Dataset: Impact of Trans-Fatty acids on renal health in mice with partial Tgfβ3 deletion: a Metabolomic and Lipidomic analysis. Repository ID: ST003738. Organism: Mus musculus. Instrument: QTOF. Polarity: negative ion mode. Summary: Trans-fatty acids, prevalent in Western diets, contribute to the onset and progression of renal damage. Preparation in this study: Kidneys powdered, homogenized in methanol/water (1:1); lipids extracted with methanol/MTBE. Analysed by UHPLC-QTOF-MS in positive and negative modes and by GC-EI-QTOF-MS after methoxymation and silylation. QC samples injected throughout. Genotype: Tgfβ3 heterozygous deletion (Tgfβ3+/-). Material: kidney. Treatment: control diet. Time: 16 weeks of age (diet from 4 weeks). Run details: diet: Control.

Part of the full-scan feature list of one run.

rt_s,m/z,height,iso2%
603,831.559,1.3e3,-
604,651.104,1.5e3,-
607,225.916,1.3e3,-
607,523.339,1.2e3,-
607,140.900,1.2e3,-
608,568.262,2.9e3,38
608,727.118,1.2e3,-
608,170.871,1.1e3,-
609,558.233,3.0e3,66
609,972.587,1.2e3,-
610,226.998,2.3e3,-
610,117.932,9.8e2,-
611,652.102,1.1e3,-
611,159.894,9.9e2,-
612,221.976,1.1e3,-
613,236.950,1.1e3,-
616,561.338,3.5e3,-
616,580.262,2.0e3,43
616,744.048,1.7e3,-
617,570.236,1.9e3,76
617,535.343,9.7e2,-
618,221.975,1.1e3,-
619,746.045,1.3e3,-
620,193.030,1.4e3,-
622,745.048,1.2e3,-
622,258.916,1.1e3,-
622,738.509,1.0e3,-
623,800.138,1.9e3,-
623,248.080,9.7e2,-
624,403.048,1.4e3,-
625,191.954,2.3e3,-
625,118.941,1.0e3,-
626,459.004,3.9e3,-
627,430.048,1.4e3,-
627,377.949,1.1e3,-
632,773.142,1.0e3,-
634,799.140,2.3e3,-
636,786.502,1.2e3,-
636,226.967,1.2e3,-
637,129.976,1.5e3,-
637,762.508,1.0e3,-
638,752.487,1.3e3,-
638,402.976,1.2e3,-
639,1225.741,1.6e3,-
640,383.353,1.2e3,-
640,327.034,1.0e3,-
641,147.965,2.4e3,-
642,850.557,1.2e3,-
642,843.551,9.6e2,-
643,330.031,1.5e3,-
643,732.563,1.1e3,-
643,778.564,9.8e2,-
644,262.859,1.5e3,-
645,356.030,4.0e3,-
646,282.011,2.1e3,-
646,577.086,1.8e3,-
646,743.504,1.7e3,-
646,296.992,1.0e3,-
646,327.960,9.7e2,-
647,719.534,2.3e3,-
647,788.524,1.2e3,-
648,869.573,1.2e3,-
649,742.502,3.0e3,-
649,256.012,1.1e3,-
649,239.018,1.0e3,-
650,430.007,1.8e3,-
650,842.540,1.7e3,-
650,983.993,1.5e3,-
650,720.538,1.1e3,-
650,221.975,1.1e3,-
651,876.604,3.4e3,-
651,742.544,2.7e3,-
651,990.596,1.3e3,-
651,211.021,1.1e3,-
651,756.517,9.7e2,-
653,357.027,2.4e3,-
654,868.568,2.0e3,-
654,840.537,1.0e3,-
655,804.529,1.3e3,-
656,740.487,3.3e3,-
656,810.527,9.7e2,-
658,503.066,2.2e3,-
659,859.162,1.1e3,-
659,182.897,1.1e3,-
659,137.899,1.0e3,-
659,824.511,1.0e3,-
661,238.980,9.6e2,-
662,886.580,1.3e3,-
663,846.501,2.4e3,53
663,821.064,1.2e3,-
664,671.030,1.0e3,-
665,866.549,2.6e3,-
666,1068.667,2.3e3,-
666,846.582,1.2e3,-
666,236.947,9.6e2,-
668,413.003,1.5e3,-
668,844.568,1.3e3,-
669,460.002,2.5e3,-
669,801.137,1.5e3,-
669,136.863,1.0e3,-
670,841.502,3.6e3,27
670,575.353,1.0e3,-
671,796.514,2.1e3,-
674,814.105,1.2e3,-
674,207.976,1.2e3,-
676,881.523,1.7e3,-
676,218.885,9.7e2,-
677,842.549,1.2e3,-
678,892.482,1.1e3,-
678,875.509,1.1e3,-
678,627.499,1.0e3,-
679,685.529,2.6e3,-
679,820.064,1.8e3,-
679,864.536,1.4e3,-
679,162.839,1.2e3,-
680,793.502,3.0e3,-
680,283.008,1.4e3,-
681,890.472,2.1e3,-
681,974.602,1.6e3,-
681,876.498,1.1e3,-
681,221.975,1.0e3,-
681,882.529,9.6e2,-
682,860.610,1.3e3,-
683,959.525,1.3e3,-
684,891.478,2.1e3,-
684,686.532,1.3e3,-
684,735.521,1.1e3,-
684,913.461,9.9e2,-
685,355.987,1.5e3,-
685,281.966,1.1e3,-
686,181.926,1.8e3,-
689,301.932,1.8e3,-
689,901.543,1.5e3,-
689,899.528,1.4e3,-
689,714.552,1.3e3,-
689,117.931,1.1e3,-
691,760.557,2.3e3,32
692,292.985,1.0e3,-
692,236.950,1.0e3,-
693,867.538,1.0e3,-
693,289.909,9.6e2,-
694,237.020,1.5e3,-
696,765.575,2.0e3,-
696,295.993,1.8e3,-
699,855.504,9.8e2,-
700,292.983,1.0e3,-
701,794.529,1.9e3,-
701,284.987,1.2e3,-
701,144.943,1.0e3,-
702,783.537,2.4e3,-
702,221.975,1.0e3,-
702,801.537,9.6e2,-
704,763.560,3.2e3,-
704,819.067,1.5e3,-
704,522.993,1.4e3,-
704,340.985,1.3e3,-
704,368.006,9.6e2,-
705,256.934,1.8e3,-
706,880.084,1.3e3,-
706,444.020,1.2e3,-
706,341.109,1.0e3,-
707,670.029,1.7e3,-
708,374.955,3.0e3,-
710,770.529,2.8e3,-
710,102.934,2.1e3,-
712,293.987,2.6e3,-
712,818.066,2.3e3,-
712,329.958,1.6e3,-
712,465.921,1.3e3,-
713,521.992,2.9e3,-
715,376.951,1.4e3,-
715,255.942,1.3e3,-
715,451.969,1.2e3,-
715,625.108,1.1e3,-
716,180.917,1.4e3,-
717,176.951,1.3e3,-
717,369.012,1.0e3,-
718,596.011,2.2e3,-
718,258.915,9.8e2,-
719,693.472,1.7e3,-
719,160.894,1.2e3,-
720,299.936,3.9e3,-
720,339.988,3.0e3,-
720,248.962,1.9e3,-
720,721.526,1.3e3,-
722,448.976,1.7e3,-
724,870.584,1.1e3,-
724,443.830,1.1e3,-
724,578.085,1.0e3,-
725,225.916,1.3e3,-
726,158.979,3.2e3,-
726,449.971,2.1e3,-
726,698.558,1.1e3,-
726,172.867,1.0e3,-
726,221.976,1.0e3,-
727,867.519,3.4e3,21
727,807.507,1.8e3,-
727,456.008,9.5e2,-
728,523.989,1.6e3,-
728,878.088,1.5e3,-
